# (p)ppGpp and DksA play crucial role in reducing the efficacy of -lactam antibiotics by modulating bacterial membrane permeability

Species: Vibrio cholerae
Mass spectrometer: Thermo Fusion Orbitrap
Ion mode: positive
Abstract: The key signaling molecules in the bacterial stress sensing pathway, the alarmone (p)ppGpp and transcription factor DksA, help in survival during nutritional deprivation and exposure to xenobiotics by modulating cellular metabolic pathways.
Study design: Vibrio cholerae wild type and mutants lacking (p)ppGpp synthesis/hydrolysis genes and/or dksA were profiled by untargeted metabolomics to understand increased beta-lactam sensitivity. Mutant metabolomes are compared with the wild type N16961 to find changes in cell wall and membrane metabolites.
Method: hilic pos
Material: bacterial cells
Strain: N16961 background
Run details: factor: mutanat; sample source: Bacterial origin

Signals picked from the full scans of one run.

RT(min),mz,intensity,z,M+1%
6.23,308.064,1.4e4,-,-
6.23,271.069,1.4e4,-,-
6.23,464.082,1.1e4,-,-
6.26,213.016,6.3e4,-,-
6.26,360.069,3.6e4,-,-
6.26,566.968,3.3e4,-,-
6.26,600.049,3.1e4,-,-
6.26,97.029,2.9e4,-,-
6.26,330.070,2.7e4,-,-
6.26,562.093,2.7e4,-,-
6.26,371.216,2.5e4,-,-
6.26,248.053,2.4e4,-,-
6.26,270.181,2.0e4,-,-
6.26,284.053,1.9e4,-,-
6.26,327.166,1.5e4,-,-
6.26,508.963,1.5e4,-,-
6.26,242.284,1.3e4,-,-
6.26,284.160,1.3e4,-,-
6.26,109.076,9.3e3,-,-
6.29,180.087,8.3e4,-,-
6.29,116.011,7.7e4,-,-
6.29,362.015,6.1e4,-,-
6.29,112.051,4.7e4,-,-
6.29,101.071,4.5e4,-,-
6.29,407.106,3.7e4,-,-
6.29,545.114,3.6e4,-,-
6.29,148.073,3.3e4,-,-
6.29,529.012,2.9e4,-,-
6.29,246.037,2.8e4,-,-
6.29,491.056,2.5e4,-,-
6.29,322.125,2.1e4,-,-
6.29,229.011,1.9e4,-,-
6.29,313.030,1.4e4,-,-
6.29,485.046,1.3e4,-,-
6.29,178.036,1.0e4,-,-
6.29,203.086,1.0e4,-,-
6.29,258.037,9.5e3,-,-
6.29,208.133,8.4e3,-,-
6.32,366.080,8.5e4,-,-
6.32,244.129,8.5e4,-,-
6.32,219.005,7.9e4,-,-
6.32,237.016,7.7e4,-,-
6.32,329.003,7.5e4,-,-
6.32,584.089,5.2e4,-,-
6.32,408.090,5.1e4,-,-
6.32,291.048,5.1e4,-,-
6.32,226.155,4.4e4,-,-
6.32,857.008,3.7e4,-,-
6.32,145.050,3.3e4,-,-
6.32,589.033,3.2e4,-,-
6.32,533.067,2.9e4,-,-
6.32,679.065,2.9e4,-,-
6.32,517.012,2.7e4,-,-
6.32,210.170,2.5e4,-,-
6.32,624.095,2.4e4,-,-
6.32,423.090,2.3e4,-,-
6.32,227.079,2.2e4,-,-
6.32,359.014,2.1e4,-,-
6.32,308.074,2.0e4,-,-
6.32,634.935,1.9e4,-,-
6.32,841.034,1.7e4,-,-
6.32,157.097,1.7e4,-,-
6.32,140.995,1.5e4,-,-
6.32,501.039,1.4e4,-,-
6.32,849.063,1.3e4,-,-
6.32,646.056,1.0e4,-,-
6.32,81.034,1.0e4,-,-
6.32,264.253,1.0e4,-,-
6.32,403.230,9.4e3,-,-
6.32,306.243,6.0e3,-,-
6.35,393.091,9.0e4,-,-
6.35,190.120,8.2e4,-,-
6.35,556.321,7.6e4,2,58
6.35,543.049,7.4e4,-,-
6.35,503.056,7.3e4,-,-
6.35,171.113,7.2e4,-,-
6.35,258.110,7.1e4,-,-
6.35,449.153,6.4e4,-,-
6.35,641.109,6.1e4,-,-
6.35,781.096,5.8e4,-,-
6.35,819.052,5.1e4,1,26
6.35,581.005,4.2e4,-,-
6.35,325.113,3.3e4,-,-
6.35,130.086,2.9e4,-,-
6.35,172.097,2.8e4,-,-
6.35,230.114,2.8e4,-,-
6.35,551.077,2.7e4,-,-
6.35,84.081,2.6e4,-,-
6.35,625.135,2.6e4,-,-
6.35,147.113,2.6e4,-,-
6.35,87.055,2.5e4,-,-
6.35,711.373,2.4e4,2,60
6.35,223.083,2.1e4,-,-
6.35,433.051,1.8e4,-,-
6.35,487.219,1.6e4,-,-
6.35,803.078,1.5e4,-,-
6.35,297.217,1.4e4,-,-
6.35,174.128,1.3e4,-,-
6.35,375.224,1.2e4,-,-
6.35,301.151,1.2e4,-,-
